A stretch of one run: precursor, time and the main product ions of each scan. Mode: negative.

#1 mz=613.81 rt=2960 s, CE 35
228.128, 27
356.859, 25
405.393, 22
441.149, 55
515.282, 14
529.279, 16
532.956, 14
566.788, 45
576.870, 59
578.226, 45
593.442, 31
595.202, 100
596.418, 22
604.326, 66

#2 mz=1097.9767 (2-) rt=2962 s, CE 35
1005.859, 17
1023.812, 24
1030.583, 13
1037.204, 19
1045.361, 34
1054.246, 54
1061.414, 18
1067.196, 53
1074.244, 52
1076.014, 100
1076.739, 49
1080.586, 63
1083.252, 63
1687.607, 23

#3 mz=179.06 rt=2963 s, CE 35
70.886, 11
86.878, 7
88.871, 59
95.009, 8
100.934, 11
106.855, 9
118.935, 17
124.940, 13
134.060, 11
134.833, 59
142.895, 85
149.071, 16
160.996, 100
163.073, 8

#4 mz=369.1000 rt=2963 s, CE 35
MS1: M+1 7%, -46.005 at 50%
323.119, 100
325.203, 5
351.241, 10

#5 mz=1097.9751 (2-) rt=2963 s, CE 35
778.338, 15
823.550, 15
843.628, 26
941.703, 15
981.989, 19
983.627, 21
996.847, 15
1023.807, 22
1045.431, 55
1067.230, 86
1073.986, 92
1076.010, 100
1080.329, 43
1122.473, 15

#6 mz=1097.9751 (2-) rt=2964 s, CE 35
843.695, 13
1023.754, 18
1037.423, 16
1045.886, 48
1054.595, 21
1067.348, 49
1068.147, 20
1074.555, 25
1076.212, 100
1077.136, 20
1080.336, 30
1081.078, 23
1083.299, 38
1084.219, 13

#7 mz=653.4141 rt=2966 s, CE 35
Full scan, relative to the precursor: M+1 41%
339.367, 11
413.329, 7
443.367, 8
563.477, 3
623.592, 100
635.439, 28

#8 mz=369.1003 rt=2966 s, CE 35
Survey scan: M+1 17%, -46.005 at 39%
323.065, 100
351.160, 5

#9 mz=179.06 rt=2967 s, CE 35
57.074, 6
70.903, 8
82.872, 5
86.946, 4
93.008, 6
113.130, 12
130.907, 31
135.025, 96
142.953, 44
149.006, 13
150.900, 33
161.050, 100

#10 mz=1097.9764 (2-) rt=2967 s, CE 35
821.399, 16
1011.141, 22
1014.315, 35
1025.157, 16
1045.443, 29
1054.528, 32
1066.979, 37
1067.778, 18
1072.072, 19
1074.158, 53
1076.103, 100
1079.811, 22
1083.037, 24
1687.876, 31

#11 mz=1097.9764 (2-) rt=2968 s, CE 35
1024.215, 15
1033.462, 25
1045.996, 29
1052.853, 22
1058.186, 15
1067.286, 22
1068.073, 18
1074.267, 44
1075.897, 32
1076.711, 100
1080.338, 30
1081.213, 29
1083.367, 31
1688.933, 21

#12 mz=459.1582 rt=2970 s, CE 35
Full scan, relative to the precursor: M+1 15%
143.165, 38
152.917, 60
223.127, 10
241.058, 92
279.130, 58
315.151, 100
333.294, 6
363.176, 4
384.848, 4
413.169, 5
440.950, 5

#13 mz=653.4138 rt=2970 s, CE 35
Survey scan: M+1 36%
339.328, 7
340.212, 3
623.458, 100
635.623, 25

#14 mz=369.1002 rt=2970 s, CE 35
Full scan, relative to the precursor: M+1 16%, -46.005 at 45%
323.131, 100
333.294, 5
351.025, 6

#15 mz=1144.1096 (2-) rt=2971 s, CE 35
952.797, 4
1092.372, 6
1095.368, 4
1098.024, 7
1101.197, 5
1107.531, 57
1113.481, 18
1122.081, 87
1122.738, 100
1126.699, 7
1129.412, 33

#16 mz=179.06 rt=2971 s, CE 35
83.010, 5
100.885, 8
109.116, 20
112.877, 16
114.843, 6
119.007, 29
122.984, 10
130.939, 44
135.016, 50
136.891, 5
143.082, 31
149.053, 18
160.849, 100

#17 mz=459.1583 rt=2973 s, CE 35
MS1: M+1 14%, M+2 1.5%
143.000, 19
152.886, 54
223.038, 4
241.021, 72
279.181, 52
315.051, 100
333.145, 4

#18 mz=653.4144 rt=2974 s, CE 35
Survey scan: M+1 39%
339.259, 13
623.576, 100
635.477, 19

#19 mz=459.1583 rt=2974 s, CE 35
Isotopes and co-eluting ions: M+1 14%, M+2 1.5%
143.053, 23
152.888, 64
222.970, 4
240.994, 79
242.023, 6
279.142, 50
280.147, 6
315.146, 100
316.198, 14

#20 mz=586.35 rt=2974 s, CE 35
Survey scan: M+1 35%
226.110, 9
243.020, 14
260.223, 100
342.294, 22
357.405, 18
373.111, 8
395.484, 14
425.416, 49
439.421, 46
444.413, 6
450.025, 6
567.895, 27
568.719, 34
576.907, 12

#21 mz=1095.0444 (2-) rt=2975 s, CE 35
751.378, 27
998.233, 20
1004.599, 12
1007.203, 14
1013.348, 20
1059.395, 14
1062.107, 18
1065.649, 11
1071.395, 54
1074.232, 13
1077.180, 100
1078.261, 13
1080.202, 40
1646.379, 12

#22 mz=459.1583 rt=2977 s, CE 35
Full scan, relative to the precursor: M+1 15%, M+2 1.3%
143.006, 18
152.990, 54
223.069, 3
241.048, 74
279.090, 47
297.075, 3
315.073, 100
333.207, 5
440.372, 4

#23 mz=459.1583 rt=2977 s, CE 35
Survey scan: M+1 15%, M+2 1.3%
142.980, 24
152.984, 74
223.125, 6
241.040, 73
242.094, 9
279.081, 48
280.137, 4
297.128, 3
315.063, 100
316.172, 17
333.184, 4

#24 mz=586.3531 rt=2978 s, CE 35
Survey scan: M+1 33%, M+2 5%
213.003, 8
229.135, 9
243.222, 15
260.228, 100
342.391, 28
357.381, 15
369.404, 8
373.372, 4
425.340, 17
439.405, 26
491.391, 5
542.525, 7
568.280, 35
569.482, 7

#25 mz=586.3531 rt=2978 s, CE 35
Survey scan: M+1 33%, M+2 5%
185.138, 9
260.183, 100
261.106, 22
298.316, 10
425.371, 15
426.481, 13
428.350, 13
439.491, 28
440.269, 25
455.017, 8
469.254, 9
541.482, 14
568.540, 31
569.531, 13

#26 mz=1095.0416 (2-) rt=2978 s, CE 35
751.588, 28
752.391, 15
923.858, 21
969.393, 22
988.117, 14
998.703, 16
1013.388, 39
1029.259, 20
1062.565, 27
1063.663, 15
1071.357, 100
1074.777, 20
1077.817, 66
1646.941, 18

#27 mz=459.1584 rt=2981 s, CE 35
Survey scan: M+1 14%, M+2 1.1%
143.118, 22
152.952, 84
223.093, 5
241.081, 90
242.037, 8
279.084, 40
280.243, 11
297.119, 4
315.204, 100
316.138, 16
333.229, 3
413.752, 3
441.213, 6

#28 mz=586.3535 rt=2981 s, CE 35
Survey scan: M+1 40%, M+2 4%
228.994, 11
260.208, 100
342.273, 8
410.852, 10
425.428, 53
439.343, 75
440.713, 8
469.162, 11
495.409, 7
511.205, 9
539.952, 18
542.418, 18
568.287, 47
569.406, 9

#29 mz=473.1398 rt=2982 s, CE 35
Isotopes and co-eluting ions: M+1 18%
175.062, 16
297.237, 100
305.062, 4
377.280, 6
381.382, 5
411.384, 4
414.295, 3
435.411, 8
452.954, 4
454.993, 30

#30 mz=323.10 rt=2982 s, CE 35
113.002, 26
143.080, 16
161.117, 36
162.980, 15
179.101, 23
203.093, 27
208.855, 17
233.007, 65
243.245, 19
261.138, 19
277.075, 54
278.977, 63
286.980, 23
305.149, 100

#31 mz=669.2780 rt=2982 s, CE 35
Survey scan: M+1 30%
241.191, 11
272.810, 8
291.263, 4
309.348, 15
335.804, 10
353.346, 100
489.449, 64
507.323, 10
513.512, 11
606.235, 11
622.877, 9
626.856, 5
641.147, 10
651.390, 15

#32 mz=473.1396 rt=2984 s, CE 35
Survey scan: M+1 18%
174.936, 10
297.163, 100
375.385, 4
385.196, 3
426.682, 5
427.332, 4
455.228, 20

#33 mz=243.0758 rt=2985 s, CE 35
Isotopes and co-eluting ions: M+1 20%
99.870, 100
141.959, 20
167.990, 4
169.061, 3
181.144, 3
183.011, 3
199.062, 11
206.848, 3
225.090, 19
227.250, 8

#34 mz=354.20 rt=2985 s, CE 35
130.003, 18
179.031, 3
223.168, 100
292.119, 3
308.897, 4
310.199, 28
317.887, 5
336.169, 11
337.114, 5

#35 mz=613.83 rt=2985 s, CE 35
384.158, 50
385.981, 37
441.035, 59
481.459, 71
517.169, 100
518.229, 52
521.574, 39
534.191, 52
566.800, 81
569.647, 42
570.633, 34
576.817, 51
595.142, 42
596.165, 44

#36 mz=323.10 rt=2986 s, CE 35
112.888, 43
161.077, 27
178.952, 18
203.225, 33
210.901, 34
221.079, 38
233.026, 57
241.235, 22
245.021, 20
277.177, 63
279.080, 61
287.002, 24
305.085, 100
307.308, 21

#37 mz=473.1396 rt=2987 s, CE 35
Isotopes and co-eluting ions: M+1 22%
175.036, 15
252.948, 3
297.200, 100
427.245, 5
455.211, 20

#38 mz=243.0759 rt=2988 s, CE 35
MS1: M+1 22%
99.913, 100
142.016, 17
167.938, 9
199.060, 11
225.115, 15
227.262, 3

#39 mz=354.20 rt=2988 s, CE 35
129.966, 18
223.198, 100
336.222, 5

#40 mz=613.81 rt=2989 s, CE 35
204.918, 31
217.215, 28
337.893, 30
416.407, 30
451.335, 24
517.357, 68
525.597, 29
526.751, 33
549.772, 35
569.119, 91
577.467, 34
579.239, 17
595.360, 100
604.921, 49

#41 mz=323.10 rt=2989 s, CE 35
113.060, 17
160.955, 30
195.124, 17
215.190, 6
220.896, 16
233.019, 35
235.191, 16
275.988, 6
277.211, 66
279.266, 34
281.306, 6
293.109, 7
296.931, 12
305.173, 100

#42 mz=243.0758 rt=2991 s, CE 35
99.940, 100
113.106, 3
142.029, 18
167.970, 4
199.190, 9
225.234, 17

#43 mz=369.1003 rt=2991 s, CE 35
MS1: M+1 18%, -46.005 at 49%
323.080, 100
331.285, 5
333.179, 4
351.340, 9

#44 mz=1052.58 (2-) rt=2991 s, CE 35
439.432, 27
683.646, 22
784.869, 38
833.174, 17
889.202, 100
939.195, 17
1031.005, 36
1031.773, 62
1043.859, 24
1321.668, 17
1569.906, 30
1570.992, 26
1664.858, 18
1665.917, 22

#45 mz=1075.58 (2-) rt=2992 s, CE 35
779.151, 100
958.277, 70
1044.094, 64
1460.067, 100
1676.283, 28
1904.838, 46
1958.818, 14
1960.615, 20
1992.687, 22
1997.953, 54

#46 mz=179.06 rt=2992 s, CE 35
86.894, 19
89.033, 61
93.103, 14
94.994, 16
99.047, 4
108.962, 15
112.921, 36
118.964, 53
135.047, 90
136.868, 13
142.936, 95
148.959, 13
150.969, 64
161.023, 100

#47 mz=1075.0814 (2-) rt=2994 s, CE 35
779.573, 40
958.219, 60
1156.281, 68
1764.726, 19
1958.217, 25
1959.660, 40
1962.519, 45
1968.270, 100
1984.894, 25
1986.782, 36
1995.908, 27

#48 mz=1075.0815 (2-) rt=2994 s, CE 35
649.636, 16
761.842, 100
977.574, 42
1058.173, 18
1090.086, 21
1544.352, 11
1765.234, 17
1792.845, 12
1967.829, 12
1973.559, 40
1987.989, 18
1996.345, 13

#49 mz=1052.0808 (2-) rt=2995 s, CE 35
439.376, 21
740.440, 17
766.960, 18
784.808, 25
793.780, 41
849.349, 22
880.313, 30
889.300, 100
1031.069, 48
1031.857, 68
1043.671, 39
1569.894, 28
1570.798, 19
1664.786, 24

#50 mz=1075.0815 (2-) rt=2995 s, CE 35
1985.180, 100

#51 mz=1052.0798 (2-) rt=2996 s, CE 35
439.398, 16
766.927, 21
784.744, 27
793.609, 36
849.260, 22
880.226, 17
889.148, 100
889.751, 17
1031.203, 91
1031.860, 25
1043.769, 17
1458.841, 16
1569.881, 35
1664.847, 23

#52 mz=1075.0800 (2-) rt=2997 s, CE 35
953.147, 28
1014.978, 49
1017.577, 74
1836.726, 21
1867.316, 7
1918.633, 9
1931.403, 37
1938.134, 12
1948.669, 18
1981.790, 9
1987.352, 10
1995.177, 100

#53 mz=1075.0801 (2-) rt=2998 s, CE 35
326.587, 18
439.186, 55
1030.800, 18
1046.095, 14
1052.624, 100
1787.292, 22
1865.070, 12
1901.280, 10
1930.284, 22
1969.266, 26
1991.779, 17
1997.825, 26

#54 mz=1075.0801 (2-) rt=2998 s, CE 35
383.389, 64
641.224, 78
901.433, 91
1909.309, 32
1933.083, 90
1936.264, 68
1964.058, 98
1971.311, 68
1986.402, 100
1988.466, 59
1991.011, 100
1995.968, 47

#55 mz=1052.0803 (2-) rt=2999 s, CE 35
439.342, 24
767.418, 24
784.758, 26
793.758, 52
880.839, 26
889.246, 100
1031.388, 93
1043.848, 33
1321.986, 15
1458.857, 15
1569.850, 31
1570.861, 19
1664.811, 15
1665.952, 18

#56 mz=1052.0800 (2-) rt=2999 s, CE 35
439.487, 22
683.569, 20
740.536, 17
767.049, 25
793.686, 28
832.100, 17
849.157, 17
880.239, 35
889.221, 100
1031.088, 61
1031.689, 38
1569.761, 41
1664.866, 33
1970.905, 55

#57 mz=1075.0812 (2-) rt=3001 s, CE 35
749.064, 62
997.253, 100
1863.872, 30
1933.552, 21
1950.460, 22
1972.453, 41
1978.733, 15
1998.937, 74

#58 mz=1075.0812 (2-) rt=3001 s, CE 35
723.097, 90
749.480, 65
839.732, 39
912.942, 100
1005.864, 59
1031.700, 70
1052.594, 24
1851.752, 25
1874.959, 54
1943.739, 33
1944.613, 25
1955.669, 24
1987.041, 52
1992.160, 54

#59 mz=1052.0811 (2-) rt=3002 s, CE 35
439.385, 22
683.562, 15
766.976, 19
784.782, 27
793.519, 29
880.320, 32
889.135, 100
1031.213, 76
1031.860, 21
1043.709, 17
1321.818, 17
1458.823, 18
1569.862, 31
1664.850, 30

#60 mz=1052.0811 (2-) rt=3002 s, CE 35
439.331, 13
784.922, 18
793.536, 25
794.286, 18
880.686, 26
889.292, 100
890.222, 15
1031.452, 85
1032.330, 14
1043.812, 47
1569.786, 16
1570.894, 19
1664.799, 26
1665.912, 17

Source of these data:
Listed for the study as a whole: food metagenome, blank sample
Instrument: LTQ-FT (Thermo Fisher Scientific)
This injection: food: Liquid milk; organism: food metagenome
Data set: Untargeted metabolome analysis of foods using LC-MS (1)
Repository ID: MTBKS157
